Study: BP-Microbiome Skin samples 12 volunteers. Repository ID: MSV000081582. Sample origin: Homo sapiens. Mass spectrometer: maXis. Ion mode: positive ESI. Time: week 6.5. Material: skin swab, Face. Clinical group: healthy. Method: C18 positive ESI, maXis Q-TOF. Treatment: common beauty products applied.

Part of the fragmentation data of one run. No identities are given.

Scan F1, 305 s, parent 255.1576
[95.0874]=0.20
[133.0902]=0.43
[136.1238]=0.31
[142.9933]=0.34
[145.1052]=0.45
[163.0794]=0.13
[163.1107]=0.77
[164.1117]=0.30
[183.1078]=0.26
[207.2159]=0.30
[209.1146]=0.28
[213.0135]=0.30
[226.7366]=0.26
[227.1293]=1.00
[228.1246]=0.43
[239.1202]=0.14
[239.1546]=0.36
[253.0871]=0.42

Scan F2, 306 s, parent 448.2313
[105.0689]=0.19
[133.0657]=1.00
[134.0772]=0.19
[140.0726]=0.21
[151.0775]=0.18
[173.0990]=0.24
[175.1109]=0.17
[189.1119]=0.19
[231.7359]=0.22
[259.1573]=0.18
[287.8890]=0.20
[297.1333]=0.56
[298.1340]=0.36
[299.1380]=0.22
[307.2549]=0.20
[337.2372]=0.22
[411.3429]=0.22
[433.2624]=0.18

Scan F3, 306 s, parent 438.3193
[83.0079]=0.29
[85.0268]=0.31
[97.1024]=0.31
[99.0791]=0.29
[103.0398]=0.32
[117.0722]=0.30
[123.0818]=0.23
[231.0917]=0.23
[349.1728]=0.28
[349.2508]=0.24
[356.6755]=0.31
[381.9509]=0.23
[396.8849]=0.28
[421.3578]=0.26
[423.3310]=0.23
[436.1097]=0.30
[436.1969]=0.24
[438.3242]=1.00

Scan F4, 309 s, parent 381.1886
[88.9554]=0.23
[99.0435]=0.21
[105.0334]=0.21
[106.0500]=0.22
[149.0581]=1.00
[149.1315]=0.21
[159.1155]=0.17
[163.1149]=0.17
[211.0942]=0.20
[215.1255]=0.70
[235.0614]=0.18
[243.0836]=0.18
[246.1211]=0.21
[253.0650]=0.20
[259.1540]=0.26
[269.7473]=0.20
[373.2440]=0.19
[379.2671]=0.18

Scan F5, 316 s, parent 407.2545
[109.1015]=0.58
[121.0415]=0.48
[153.0902]=0.48
[175.0132]=0.57
[176.0222]=0.56
[196.1278]=0.45
[231.0766]=0.62
[233.1604]=0.51
[285.1533]=0.47
[294.2140]=0.56
[332.1334]=1.00
[334.1740]=0.67
[351.1481]=0.60
[351.2300]=0.73
[388.2009]=0.46
[389.2114]=0.73
[390.1965]=0.48
[405.2173]=0.53

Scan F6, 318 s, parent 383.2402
[125.0926]=0.16
[178.9541]=0.30
[195.1242]=0.18
[196.1335]=0.22
[208.1700]=0.15
[217.1535]=0.16
[245.1835]=0.27
[258.1854]=0.26
[273.1735]=0.26
[293.9653]=0.21
[318.1664]=0.19
[329.2357]=0.17
[342.9012]=0.20
[355.7939]=0.23
[365.2149]=0.27
[365.2719]=0.18
[381.2615]=0.34
[383.2379]=1.00

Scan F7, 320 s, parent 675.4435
[107.0823]=0.46
[171.1222]=0.46
[184.0722]=0.50
[219.1207]=0.48
[284.1573]=0.47
[298.1383]=0.77
[360.2098]=0.61
[393.3288]=0.54
[421.3050]=0.47
[437.2025]=0.48
[439.2792]=0.44
[447.2943]=0.56
[453.1913]=0.55
[457.2079]=0.50
[461.3703]=0.44
[537.0276]=0.48
[639.2786]=0.57
[673.3520]=1.00

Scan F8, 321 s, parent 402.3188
[95.0817]=0.21
[145.0533]=0.32
[198.0649]=0.23
[203.1640]=0.21
[223.2124]=0.19
[231.2068]=0.23
[257.1485]=0.21
[281.1528]=0.22
[306.0959]=0.21
[326.2596]=0.21
[331.1215]=0.22
[335.1345]=0.20
[353.1630]=0.20
[367.0867]=0.28
[383.1490]=0.21
[384.2627]=0.27
[400.2708]=0.28
[402.3204]=1.00

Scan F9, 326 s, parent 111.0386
[83.0623]=1.00
[87.0088]=0.97
[91.0242]=0.21
[99.0119]=0.40

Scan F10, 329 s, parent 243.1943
[98.1060]=0.29
[99.0784]=0.45
[109.0994]=0.40
[115.1081]=0.26
[123.1127]=0.30
[125.0614]=0.40
[125.1281]=0.27
[147.1210]=0.16
[149.1315]=0.24
[161.1305]=0.21
[161.1507]=0.30
[167.0740]=0.29
[169.0791]=0.46
[179.1749]=0.32
[207.1501]=0.32
[224.1756]=0.34
[225.1797]=0.30
[243.1968]=1.00

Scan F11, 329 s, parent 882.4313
[155.0690]=0.57
[173.0876]=0.43
[217.1124]=0.52
[239.1295]=0.49
[383.1408]=0.45
[390.1731]=0.39
[400.9986]=0.42
[433.1873]=0.58
[447.2773]=0.42
[515.3092]=0.42
[525.3351]=0.44
[605.8206]=0.58
[656.2733]=0.45
[677.2624]=0.41
[776.2258]=0.49
[878.3787]=0.44
[879.5382]=0.41
[882.4304]=1.00

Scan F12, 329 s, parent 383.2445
[80.9507]=0.33
[108.0926]=0.28
[123.0775]=0.34
[137.0995]=0.73
[169.1153]=0.28
[175.1372]=0.44
[216.8430]=0.34
[227.0540]=0.38
[228.1277]=0.34
[250.0917]=0.34
[275.1121]=0.36
[275.1484]=0.37
[277.1999]=0.32
[364.3112]=0.33
[365.1290]=1.00
[366.1390]=0.30
[368.1269]=0.38
[383.2455]=0.36

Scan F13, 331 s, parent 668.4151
[137.0913]=0.45
[149.1000]=0.37
[153.0928]=0.36
[166.1298]=0.39
[173.1304]=0.28
[187.1162]=0.35
[211.9993]=0.33
[225.1320]=0.34
[284.0735]=0.35
[285.1030]=0.29
[301.1579]=0.30
[326.2045]=1.00
[453.2378]=0.30
[511.1749]=0.34
[512.3352]=0.43
[621.3316]=0.30
[650.2625]=0.30
[655.2733]=0.33

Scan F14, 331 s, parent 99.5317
[79.0182]=0.49
[88.0208]=1.00
[90.5261]=0.52
[91.4249]=0.22
[97.5241]=0.53
[99.5316]=0.49

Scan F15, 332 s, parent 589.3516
[120.9559]=0.19
[122.9607]=0.11
[189.1121]=0.12
[239.1420]=0.10
[245.1389]=0.15
[289.1454]=1.00
[290.1457]=0.21
[306.1757]=0.10
[355.8615]=0.10
[359.1392]=0.11
[432.2702]=0.10
[439.1068]=0.10
[490.4449]=0.16
[523.4007]=0.13
[536.3467]=0.11
[553.3172]=0.19
[569.3754]=0.11
[583.3876]=0.12

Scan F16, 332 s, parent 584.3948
[95.0507]=0.14
[147.1162]=0.10
[167.0895]=0.14
[184.0722]=0.15
[193.1300]=0.11
[265.1765]=0.12
[278.8773]=0.14
[284.1894]=1.00
[285.1927]=0.16
[289.1499]=0.12
[301.2176]=0.30
[323.1157]=0.11
[331.1576]=0.13
[414.2594]=0.13
[507.1693]=0.11
[519.3155]=0.15
[565.0858]=0.13
[581.3231]=0.11

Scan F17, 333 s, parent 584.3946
[111.0851]=0.11
[118.0897]=0.09
[136.9168]=0.10
[221.1292]=0.10
[223.1291]=0.09
[237.1692]=0.14
[272.2149]=0.10
[274.1864]=0.11
[282.8752]=0.11
[284.1885]=1.00
[285.1960]=0.19
[299.1516]=0.09
[315.1206]=0.09
[322.1110]=0.10
[337.1643]=0.10
[421.0887]=0.09
[498.9784]=0.10
[507.3348]=0.10

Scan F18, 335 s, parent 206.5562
[105.0308]=0.91
[114.0633]=0.12
[160.9884]=0.71
[178.9979]=0.33
[179.0259]=0.26
[180.0167]=0.32
[194.8271]=0.41
[195.0505]=0.90
[196.0500]=0.38
[196.0735]=0.26
[197.0147]=1.00
[199.0143]=0.26
[204.0526]=0.71

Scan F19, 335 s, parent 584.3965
[85.0654]=0.19
[105.0269]=0.25
[118.1005]=0.23
[133.0849]=0.21
[148.1185]=0.19
[149.0620]=0.38
[149.0976]=0.20
[159.0780]=0.21
[167.1023]=0.21
[195.1325]=0.19
[224.9084]=0.20
[284.1883]=1.00
[285.1933]=0.19
[286.1916]=0.24
[286.2185]=0.19
[295.2209]=0.31
[301.2164]=0.24
[516.5421]=0.20

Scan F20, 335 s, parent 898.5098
[149.0602]=0.62
[268.0621]=0.15
[284.1876]=1.00
[285.1933]=0.43
[286.1797]=0.18
[289.1440]=0.24
[297.1368]=0.12
[301.2147]=0.55
[302.2199]=0.41
[314.1979]=0.15
[314.2214]=0.17
[315.0677]=0.13
[332.1467]=0.61
[337.1035]=0.44
[353.0731]=0.14
[567.3752]=0.13
[619.2199]=0.47
[779.9356]=0.16

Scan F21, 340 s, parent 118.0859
[117.1453]=0.12
[117.9601]=0.18
[118.0879]=1.00
[118.1761]=0.04

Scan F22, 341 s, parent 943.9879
[244.1013]=0.40
[248.0805]=0.35
[281.0258]=0.50
[309.1569]=0.44
[355.9213]=0.37
[396.1209]=0.35
[525.3168]=0.42
[551.1653]=0.38
[561.0286]=0.44
[588.2709]=0.44
[702.2963]=0.36
[713.4774]=0.39
[723.1209]=0.36
[746.0188]=0.42
[759.1893]=0.50
[917.4596]=0.39
[941.4532]=0.52
[943.9830]=1.00

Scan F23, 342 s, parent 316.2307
[95.0894]=0.29
[97.0613]=0.36
[105.0350]=0.34
[109.0600]=0.33
[110.9490]=0.24
[134.0867]=0.40
[149.0590]=1.00
[150.0701]=0.39
[175.1424]=0.25
[177.1291]=0.40
[190.1275]=0.30
[202.1648]=0.27
[249.9062]=0.42
[263.2408]=0.33
[279.2425]=0.32
[297.2286]=0.29
[299.1653]=0.24
[314.2706]=0.35

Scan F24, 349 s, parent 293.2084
[95.0467]=0.12
[107.0699]=0.22
[123.0840]=0.21
[127.1150]=0.16
[152.1128]=0.23
[161.0623]=0.24
[163.2012]=0.17
[165.0144]=0.19
[177.1237]=0.22
[202.9938]=0.17
[211.9500]=0.19
[221.1202]=0.27
[246.2241]=0.18
[275.2008]=0.12
[277.2097]=0.19
[291.1870]=0.15
[293.2104]=1.00

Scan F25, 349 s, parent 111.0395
[96.0494]=0.19
[97.0299]=0.46
[98.0075]=0.47
[99.0138]=1.00
[100.8939]=0.36

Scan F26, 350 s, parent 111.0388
[87.0051]=0.96
[90.0104]=0.67
[91.0393]=1.00
[97.0260]=0.78
[108.9624]=0.49

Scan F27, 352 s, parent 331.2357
[144.9253]=0.26
[149.0606]=1.00
[162.0047]=0.21
[212.8742]=0.22
[260.2561]=0.23
[269.2056]=0.28
[271.2036]=0.49
[272.2168]=0.30
[279.2372]=0.20
[288.1993]=0.26
[295.2378]=0.25
[296.2463]=0.26
[299.2684]=0.27
[306.8716]=0.22
[309.2058]=0.26
[314.2882]=0.23
[315.2299]=0.21
[329.2932]=0.21

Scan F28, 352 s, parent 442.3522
[85.0264]=0.11
[86.0325]=0.05
[133.0826]=0.05
[133.0987]=0.07
[143.1075]=0.07
[145.0495]=0.06
[147.1282]=0.06
[148.0798]=0.05
[189.1606]=0.06
[193.1547]=0.05
[220.2196]=0.06
[273.2062]=0.05
[305.2719]=0.05
[365.2617]=0.06
[407.2849]=0.05
[424.2012]=0.05
[440.1502]=0.05
[442.3525]=1.00

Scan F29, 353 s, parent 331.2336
[79.0535]=0.26
[129.0702]=0.24
[135.1153]=0.35
[143.0718]=0.24
[149.0622]=1.00
[150.0652]=0.28
[196.9779]=0.30
[199.0536]=0.24
[203.0618]=0.24
[207.1387]=0.24
[222.1206]=0.38
[269.1731]=0.27
[271.1957]=0.24
[272.2378]=0.31
[296.2327]=0.35
[312.1106]=0.30
[313.2003]=0.28
[329.1955]=0.25

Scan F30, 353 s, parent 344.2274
[91.0564]=0.51
[109.0994]=0.44
[111.0830]=0.40
[149.0604]=1.00
[152.1521]=0.41
[163.0783]=0.43
[177.0868]=0.41
[240.2406]=0.43
[255.1947]=0.49
[257.0654]=0.43
[279.2226]=0.41
[285.0761]=0.54
[291.1600]=0.43
[297.2601]=0.45
[299.2513]=0.49
[301.9811]=0.42
[310.1855]=0.49
[326.1408]=0.46

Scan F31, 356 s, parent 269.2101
[81.0688]=0.56
[109.1015]=0.89
[113.0967]=1.00
[122.0980]=0.65
[123.0995]=0.78
[123.1150]=0.31
[125.0926]=0.97
[135.1154]=0.47
[165.0247]=0.60
[167.1383]=0.47
[175.1504]=0.76
[196.1502]=0.63
[211.0654]=0.82
[215.1777]=0.67
[224.1905]=0.38
[233.1939]=0.72
[251.1987]=0.79
[251.2500]=0.38

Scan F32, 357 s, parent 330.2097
[91.0527]=0.30
[125.1282]=0.27
[148.0630]=0.28
[149.0580]=1.00
[157.0860]=0.27
[159.0090]=0.26
[205.1238]=0.24
[209.0659]=0.26
[222.1592]=0.32
[231.2310]=0.28
[249.1841]=0.27
[249.2796]=0.30
[257.1644]=0.19
[296.1405]=0.24
[311.2228]=0.20
[313.2356]=0.24
[321.1449]=0.27
[328.1942]=0.20

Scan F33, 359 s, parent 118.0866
[99.9478]=0.12
[114.2418]=0.14
[118.0881]=1.00

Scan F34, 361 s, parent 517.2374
[155.1758]=0.22
[157.1010]=0.20
[161.0928]=0.23
[194.1231]=0.20
[208.1414]=0.19
[229.1318]=0.18
[234.1299]=0.24
[265.2510]=0.21
[275.1650]=0.19
[287.1241]=0.17
[312.8593]=0.17
[314.2145]=0.19
[327.1866]=0.19
[392.6826]=0.17
[411.8998]=0.18
[451.2215]=0.19
[514.3397]=0.21
[517.2434]=1.00

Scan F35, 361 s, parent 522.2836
[88.0373]=0.43
[109.0621]=0.38
[123.1128]=0.52
[185.1635]=0.44
[224.1430]=0.47
[299.9397]=0.42
[321.1663]=0.36
[337.2747]=1.00
[338.2805]=0.48
[338.3629]=0.40
[340.1937]=0.43
[350.2687]=0.61
[351.2809]=0.38
[363.1323]=0.43
[397.7531]=0.37
[502.2210]=0.38
[508.0132]=0.41
[522.2886]=0.36

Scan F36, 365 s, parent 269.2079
[98.1021]=0.20
[115.0783]=0.23
[125.1304]=0.18
[129.0206]=0.22
[137.1309]=0.20
[145.0990]=0.17
[151.1485]=0.16
[159.1256]=0.17
[205.1949]=0.23
[209.1492]=0.14
[229.0685]=0.22
[233.1834]=0.17
[234.1876]=0.15
[235.1347]=0.20
[236.2120]=0.17
[245.1025]=0.18
[251.1681]=0.16
[269.2089]=1.00

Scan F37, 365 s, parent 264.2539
[85.1057]=0.25
[107.0672]=0.54
[115.0740]=0.33
[143.1052]=0.26
[147.1132]=0.12
[186.1928]=0.12
[245.1461]=0.09
[247.1266]=0.16
[247.2285]=1.00
[248.2313]=0.28
[264.2546]=0.13

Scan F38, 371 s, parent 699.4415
[107.9646]=0.25
[245.1120]=0.20
[285.1837]=0.23
[319.1815]=0.25
[383.1683]=0.22
[385.9245]=0.21
[387.1830]=0.21
[399.1761]=0.28
[411.1659]=0.19
[443.2841]=0.21
[510.1555]=0.21
[558.5364]=0.24
[565.8517]=0.24
[579.3518]=0.22
[662.4145]=0.22
[681.4184]=0.26
[697.4532]=0.20
[699.4414]=1.00

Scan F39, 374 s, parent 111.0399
[74.9717]=1.00
[88.0242]=0.64
[107.9067]=0.26

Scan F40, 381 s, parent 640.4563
[89.0606]=0.41
[119.0878]=0.30
[133.0865]=0.51
[164.0712]=0.30
[177.1124]=0.62
[209.0804]=0.33
[210.1194]=0.32
[273.1376]=0.30
[291.7950]=0.30
[302.0921]=0.34
[312.2202]=1.00
[314.2288]=0.37
[327.2192]=0.30
[330.2215]=0.36
[343.1520]=0.30
[440.8100]=0.34
[448.2076]=0.30
[637.0595]=0.29

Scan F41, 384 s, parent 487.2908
[89.0598]=0.58
[95.0895]=0.55
[133.0873]=1.00
[137.1356]=0.65
[144.0748]=0.55
[177.0552]=0.55
[177.1107]=0.49
[181.1228]=0.48
[271.1403]=0.54
[273.1901]=0.50
[276.0496]=0.52
[311.2440]=0.55
[317.7093]=0.64
[339.1459]=0.47
[353.1929]=0.76
[407.3400]=0.86
[408.3365]=0.73
[462.1052]=0.62

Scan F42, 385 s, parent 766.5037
[87.0445]=0.26
[89.0737]=0.26
[133.0322]=0.31
[133.0863]=0.60
[135.0969]=0.33
[155.1064]=0.41
[164.1041]=0.29
[177.1095]=0.31
[193.1382]=0.27
[248.2090]=0.25
[261.1839]=0.28
[291.0956]=0.26
[352.2144]=0.30
[378.2923]=0.28
[405.7538]=0.29
[700.7222]=0.26
[758.5170]=0.26
[766.5036]=1.00

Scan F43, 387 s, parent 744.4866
[133.0967]=0.47
[163.0768]=0.36
[181.1226]=0.36
[199.1237]=0.45
[211.1636]=0.51
[287.1744]=0.38
[327.2583]=0.45
[417.2302]=0.43
[431.1794]=0.40
[446.1344]=0.45
[461.2974]=0.36
[481.3476]=0.36
[529.3066]=0.39
[534.2622]=0.41
[619.3212]=0.40
[741.3404]=0.49
[741.4811]=0.37
[744.4871]=1.00

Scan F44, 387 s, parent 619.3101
[93.0687]=0.03
[99.0534]=0.03
[102.0655]=0.03
[133.0852]=0.03
[164.0456]=0.03
[220.1194]=0.04
[239.0864]=0.03
[254.1669]=0.03
[260.1376]=0.03
[304.9456]=0.03
[345.1948]=0.03
[451.3016]=0.03
[452.3242]=0.04
[461.3574]=0.03
[499.3579]=0.09
[593.3594]=0.03
[613.2366]=0.04
[619.3096]=1.00

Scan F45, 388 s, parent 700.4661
[147.0825]=0.39
[152.0590]=0.27
[163.0693]=0.30
[227.1998]=0.34
[247.2092]=0.29
[287.2284]=0.30
[371.1497]=0.29
[372.1696]=0.25
[396.2636]=0.25
[440.1462]=0.26
[466.2938]=0.26
[600.4703]=0.33
[601.4702]=0.65
[605.4240]=1.00
[606.4216]=0.35
[697.4291]=0.35
[698.4271]=0.26
[700.4621]=0.79

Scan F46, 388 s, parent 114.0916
[113.7663]=0.26
[114.0912]=1.00

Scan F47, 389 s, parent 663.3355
[133.0873]=0.07
[146.0957]=0.07
[191.1460]=0.08
[211.1060]=0.07
[223.1441]=0.07
[237.0714]=0.08
[239.2557]=0.07
[263.1604]=0.07
[349.2177]=0.07
[373.2405]=0.07
[395.1847]=0.07
[400.3423]=0.07
[527.2600]=0.07
[542.0702]=0.08
[543.3857]=0.10
[544.4077]=0.07
[583.4446]=0.09
[663.3345]=1.00

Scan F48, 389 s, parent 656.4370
[109.0974]=0.13
[133.0851]=0.14
[134.0986]=0.13
[134.1144]=0.16
[149.0952]=0.12
[155.1486]=0.16
[185.1689]=0.15
[213.1152]=0.14
[215.1866]=0.15
[227.1997]=0.20
[243.1644]=0.12
[522.2553]=0.14
[561.3970]=1.00
[562.4028]=0.15
[587.3364]=0.13
[648.9097]=0.14
[653.4188]=0.16
[656.4333]=0.17

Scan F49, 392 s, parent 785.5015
[133.0874]=0.38
[137.1318]=0.41
[140.0774]=0.38
[219.1148]=0.29
[258.2590]=0.46
[383.2733]=0.31
[395.2710]=0.35
[439.2959]=0.31
[455.3480]=0.31
[517.3105]=0.29
[518.0885]=0.35
[615.3702]=0.44
[688.5261]=1.00
[688.5920]=0.31
[689.5219]=0.46
[706.2271]=0.32
[739.3602]=0.30
[782.4990]=0.33

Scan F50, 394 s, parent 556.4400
[97.0653]=0.31
[111.0831]=0.31
[161.1382]=0.31
[175.1163]=0.45
[184.0696]=0.30
[211.1378]=0.46
[243.1583]=0.40
[244.1761]=0.38
[279.1561]=0.30
[293.2025]=0.30
[305.1021]=0.43
[427.2714]=0.38
[455.1743]=0.30
[507.3666]=0.45
[507.8682]=0.43
[524.5795]=0.31
[539.4077]=0.39
[556.4429]=1.00

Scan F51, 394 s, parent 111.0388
[79.0200]=1.00
[88.0236]=0.53
[93.9588]=0.22
[109.0373]=0.50

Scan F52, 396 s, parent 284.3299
[95.0856]=0.09
[97.0633]=0.08
[97.1028]=0.10
[121.1029]=0.08
[135.1155]=0.08
[165.1884]=0.08
[167.8562]=0.07
[169.1620]=0.07
[172.1407]=0.09
[204.1826]=0.09
[241.1630]=0.08
[244.2849]=0.10
[247.1580]=0.09
[247.2401]=0.09
[261.2419]=0.09
[265.2543]=0.08
[267.2280]=0.09
[284.3302]=1.00

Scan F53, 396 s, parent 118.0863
[118.0869]=1.00
[118.1568]=0.04

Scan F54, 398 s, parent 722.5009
[137.0354]=0.25
[155.0965]=0.29
[177.1080]=0.24
[218.1242]=0.30
[223.0994]=0.32
[234.1389]=0.26
[251.1617]=0.26
[273.0322]=0.24
[284.2779]=0.25
[315.2583]=0.24
[333.3041]=0.27
[353.2150]=0.32
[400.6802]=0.27
[411.1253]=0.25
[420.2243]=0.25
[429.2539]=0.28
[440.9514]=0.27
[722.4952]=1.00

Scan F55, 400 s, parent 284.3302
[85.0984]=0.13
[97.1024]=0.15
[109.1032]=0.14
[115.0505]=0.13
[125.0926]=0.11
[134.0637]=0.07
[138.1267]=0.11
[139.1097]=0.11
[152.1619]=0.11
[164.1550]=0.11
[180.1048]=0.08
[190.8245]=0.13
[191.1679]=0.10
[199.1826]=0.09
[247.7926]=0.11
[265.2152]=0.08
[265.2606]=0.30
[284.3296]=1.00

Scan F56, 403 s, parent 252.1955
[135.1178]=0.75
[219.1444]=1.00
[231.1404]=0.92

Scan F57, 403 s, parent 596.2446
[104.1041]=0.38
[105.0326]=0.41
[131.0768]=0.48
[149.0582]=0.53
[163.0738]=1.00
[190.1277]=0.40
[193.0887]=0.34
[195.0910]=0.39
[252.1774]=0.56
[253.2076]=0.43
[265.1054]=0.59
[267.2265]=0.38
[293.2059]=0.37
[325.2427]=0.38
[341.1184]=0.49
[342.1068]=0.53
[369.1234]=0.66
[557.8789]=0.45

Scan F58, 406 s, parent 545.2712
[97.0631]=0.26
[97.1023]=0.21
[111.1144]=0.22
[140.0631]=0.22
[154.9652]=0.21
[155.0617]=0.28
[248.2275]=0.25
[257.2437]=0.24
[281.1390]=0.23
[282.6910]=0.21
[291.2242]=0.22
[294.1422]=0.21
[337.2078]=0.24
[369.2946]=0.25
[371.2072]=0.21
[442.9612]=0.23
[513.3386]=0.21
[545.2750]=1.00

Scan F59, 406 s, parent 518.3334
[99.0434]=0.17
[104.9962]=0.17
[119.0832]=0.19
[133.0886]=0.46
[150.1016]=0.21
[151.0932]=0.19
[234.8936]=0.21
[239.1495]=0.25
[267.1447]=0.17
[321.1551]=0.21
[379.2553]=0.20
[419.2464]=0.19
[421.3477]=1.00
[422.3591]=0.18
[436.2423]=0.17
[438.3802]=0.47
[439.3764]=0.26
[516.3562]=0.29

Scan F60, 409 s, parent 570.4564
[113.1290]=0.14
[133.0851]=0.24
[141.1571]=0.10
[168.0056]=0.09
[169.1257]=0.10
[177.1124]=0.22
[189.1230]=0.08
[214.1147]=0.08
[218.0450]=0.08
[251.1555]=0.12
[285.2307]=0.08
[487.3591]=0.30
[488.3679]=0.20
[511.9665]=0.09
[514.3126]=0.09
[553.4320]=0.26
[554.4329]=0.12
[570.4569]=1.00

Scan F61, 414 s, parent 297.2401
[81.0921]=0.15
[90.9768]=0.10
[205.1779]=0.11
[239.0928]=0.11
[261.2161]=0.09
[263.2442]=0.04
[275.1782]=0.10
[276.8725]=0.12
[279.2360]=0.04
[281.2527]=0.08
[297.2386]=1.00

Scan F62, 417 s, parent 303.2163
[89.0256]=0.37
[89.0661]=0.34
[107.0723]=0.20
[111.1109]=0.19
[123.1216]=0.20
[145.0865]=1.00
[145.1121]=0.22
[149.0952]=0.20
[153.1026]=0.16
[158.1266]=0.24
[173.0833]=0.15
[174.0865]=0.28
[197.1956]=0.29
[201.1463]=0.16
[219.1530]=0.12
[277.0709]=0.15
[296.0788]=0.13
[301.3010]=0.15

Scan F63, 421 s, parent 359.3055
[81.0724]=0.36
[93.0707]=0.33
[105.0718]=0.34
[107.0864]=0.34
[110.1070]=0.34
[121.1055]=0.37
[137.1309]=0.32
[162.1314]=0.33
[163.1461]=0.33
[173.1384]=0.39
[175.1470]=0.66
[187.1516]=0.38
[225.0367]=0.37
[259.2087]=0.32
[303.2401]=0.36
[340.3585]=0.94
[341.3618]=0.56
[359.3012]=1.00

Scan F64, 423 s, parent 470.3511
[101.0598]=0.46
[125.0993]=0.38
[133.0863]=0.50
[143.1100]=0.44
[178.1068]=0.34
[209.1895]=0.46
[215.1807]=0.42
[243.1427]=0.43
[245.1399]=1.00
[284.2344]=0.43
[320.7531]=0.54
[328.1942]=0.43
[340.2560]=0.39
[345.2378]=0.40
[362.2047]=0.41
[371.2252]=0.41
[453.3178]=0.37
[462.3145]=0.39

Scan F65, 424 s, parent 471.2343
[84.9517]=0.27
[96.0903]=0.29
[97.1004]=0.19
[135.1129]=0.21
[149.0611]=0.26
[163.0768]=0.21
[219.0293]=0.25
[255.1755]=0.21
[271.2349]=0.22
[293.2054]=0.27
[352.1993]=0.23
[370.7555]=0.25
[372.3162]=0.22
[373.2209]=0.21
[393.3245]=0.24
[461.8268]=0.21
[469.3721]=0.22
[471.2347]=1.00

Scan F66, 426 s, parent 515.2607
[126.1397]=0.04
[170.1094]=0.04
[195.1435]=0.04
[239.1510]=0.04
[268.2247]=0.04
[293.2157]=0.05
[303.1879]=0.08
[308.2173]=0.04
[396.3148]=0.04
[410.0094]=0.04
[436.3921]=0.05
[439.2956]=0.04
[495.3447]=0.05
[497.3852]=0.04
[497.4340]=0.04
[510.0382]=0.04
[513.3549]=0.10
[515.2620]=1.00

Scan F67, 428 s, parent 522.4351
[95.0836]=0.32
[97.1024]=0.25
[98.9869]=0.21
[145.1210]=1.00
[177.1238]=0.28
[217.1095]=0.24
[228.1817]=0.22
[242.1918]=0.24
[306.1860]=0.25
[329.2031]=0.22
[337.2774]=0.25
[349.2583]=0.26
[444.3056]=0.22
[464.2139]=0.21
[468.8513]=0.29
[474.3512]=0.24
[514.8669]=0.22
[516.2211]=0.22

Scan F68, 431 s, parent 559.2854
[89.0623]=0.09
[177.0523]=0.07
[205.1179]=0.07
[217.1358]=0.07
[251.1238]=0.08
[307.1781]=0.06
[307.2234]=0.07
[343.1919]=0.08
[407.8867]=0.07
[439.3363]=0.12
[455.3292]=0.07
[456.3392]=0.07
[479.3868]=0.10
[509.1227]=0.07
[519.3739]=0.07
[527.3416]=0.07
[557.4415]=0.08
[559.2900]=1.00

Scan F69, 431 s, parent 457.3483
[99.1206]=0.13
[123.1171]=0.14
[125.0347]=0.13
[181.1252]=0.13
[185.1308]=0.13
[191.1431]=0.12
[221.1172]=0.13
[255.2168]=0.15
[307.2722]=0.13
[313.2107]=0.16
[315.2051]=0.14
[317.2166]=0.12
[325.2330]=0.13
[331.2296]=0.13
[351.1219]=0.12
[434.2725]=0.13
[455.2119]=0.12
[457.3477]=1.00

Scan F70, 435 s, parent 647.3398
[89.0580]=0.04
[189.0903]=0.03
[195.0548]=0.03
[237.1909]=0.03
[285.2745]=0.03
[301.0287]=0.03
[311.2510]=0.05
[362.2654]=0.04
[391.2973]=0.04
[403.8463]=0.03
[461.2894]=0.04
[479.3041]=0.04
[509.2714]=0.04
[521.3427]=0.03
[527.3937]=0.17
[566.3154]=0.03
[601.1816]=0.04
[647.3419]=1.00

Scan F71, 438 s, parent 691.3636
[127.1152]=0.13
[136.0761]=0.16
[188.0993]=0.15
[212.1326]=0.13
[216.1237]=0.16
[226.9434]=0.18
[311.2871]=0.26
[337.0975]=0.28
[377.2802]=0.16
[451.9397]=0.13
[541.9083]=0.15
[571.4070]=0.26
[582.2120]=0.14
[591.4340]=0.14
[616.6927]=0.16
[652.4852]=0.13
[689.4656]=0.21
[691.3674]=1.00

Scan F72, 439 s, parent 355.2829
[97.0476]=0.36
[97.1005]=0.52
[106.0767]=0.42
[107.0906]=0.32
[114.0910]=0.33
[170.9975]=0.40
[179.1510]=0.36
[182.1516]=0.49
[190.1688]=0.53
[213.1414]=0.42
[245.2227]=0.51
[288.9122]=0.46
[331.2987]=0.35
[332.3054]=0.41
[332.7078]=0.37
[338.3439]=0.77
[339.3566]=0.44
[353.2649]=1.00

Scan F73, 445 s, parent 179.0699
[97.9682]=0.32
[116.9690]=0.32
[132.9680]=0.23
[133.0620]=0.38
[135.0830]=0.16
[160.8556]=0.29
[161.0607]=1.00
[161.0927]=0.16
[162.0620]=0.46
[163.0591]=0.49
[163.1505]=0.44
[179.0663]=0.62

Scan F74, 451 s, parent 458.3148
[89.0586]=0.26
[102.0654]=0.25
[151.0978]=0.39
[218.9440]=0.28
[243.1394]=0.23
[288.1791]=0.25
[305.2753]=0.28
[311.2631]=0.24
[331.0488]=0.24
[344.9361]=0.24
[361.3313]=1.00
[362.3290]=0.23
[378.3540]=0.76
[380.4217]=0.25
[416.2764]=0.24
[419.0960]=0.24
[423.3678]=0.23
[443.1855]=0.24
